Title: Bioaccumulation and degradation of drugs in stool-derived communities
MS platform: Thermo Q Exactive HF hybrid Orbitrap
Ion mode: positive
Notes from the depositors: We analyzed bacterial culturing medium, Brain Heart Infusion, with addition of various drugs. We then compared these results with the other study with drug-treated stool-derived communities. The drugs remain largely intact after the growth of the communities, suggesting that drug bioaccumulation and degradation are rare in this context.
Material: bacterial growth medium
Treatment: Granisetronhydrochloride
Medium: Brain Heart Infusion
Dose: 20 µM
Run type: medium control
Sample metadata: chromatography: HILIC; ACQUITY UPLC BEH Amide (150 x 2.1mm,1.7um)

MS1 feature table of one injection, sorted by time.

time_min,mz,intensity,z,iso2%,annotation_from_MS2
1.45,78.2995,1.3e7,-,-,
1.45,78.3010,9.1e6,-,-,
1.45,625.3975,7.4e6,1,-,C18H24N4O [2M+H]+
1.47,88.1125,8.3e6,-,-,C5H14N+
1.51,79.0216,2.2e7,-,-,
1.53,198.1853,7.9e6,-,-,C12H24NO+
1.53,245.0956,3.3e7,1,4,C10H17N2O3S+
1.53,184.0639,3.2e7,1,4,C5H14NO4S+
1.53,79.0217,2.5e7,-,-,
1.53,132.1020,1.1e7,-,-,
1.53,163.1329,6.9e6,-,-,
1.55,124.0871,1.2e7,-,-,C6H10N3+
1.56,88.1125,1.4e7,1,-,C5H14N+
1.56,226.1187,1.3e7,1,-,C10H16N3O3+
1.57,136.0619,8.0e7,1,-,C5H6N5+
1.59,109.0763,2.0e7,-,-,C6H9N2+
1.61,328.1869,9.1e6,1,-,C15H26N3O5+
1.62,137.0652,2.0e7,1,-,
1.62,132.1021,1.1e7,-,-,
1.62,153.1023,7.2e6,1,-,C8H13N2O+
1.63,485.2610,1.1e7,1,3,
1.64,136.0618,3.8e8,1,-,C5H6N5+
1.64,243.1341,7.0e7,1,1,
1.64,378.1886,1.3e7,1,2,
1.64,194.1653,7.5e6,-,-,C11H20N3+
1.64,137.0589,6.7e6,1,-,
1.64,122.0966,2.2e7,1,-,
1.65,105.0702,2.8e7,1,-,C8H9+
1.66,124.0872,5.5e6,-,-,
1.66,219.0800,1.4e7,1,5,C8H15N2O3S+
1.66,186.0874,5.0e6,1,-,C7H12N3O3+
1.67,272.1005,1.4e7,1,-,
1.69,137.0459,2.0e8,1,-,
1.70,164.0820,3.6e7,1,-,C8H10N3O+
1.70,206.1025,1.3e7,1,-,C8H16NO5+
1.70,74.0969,6.2e6,-,-,
1.71,114.0664,1.3e8,-,-,C4H8N3O+
1.71,404.1428,3.8e7,1,2,
1.71,200.1031,1.0e7,1,-,C8H14N3O3+
1.71,183.0765,6.4e6,1,-,
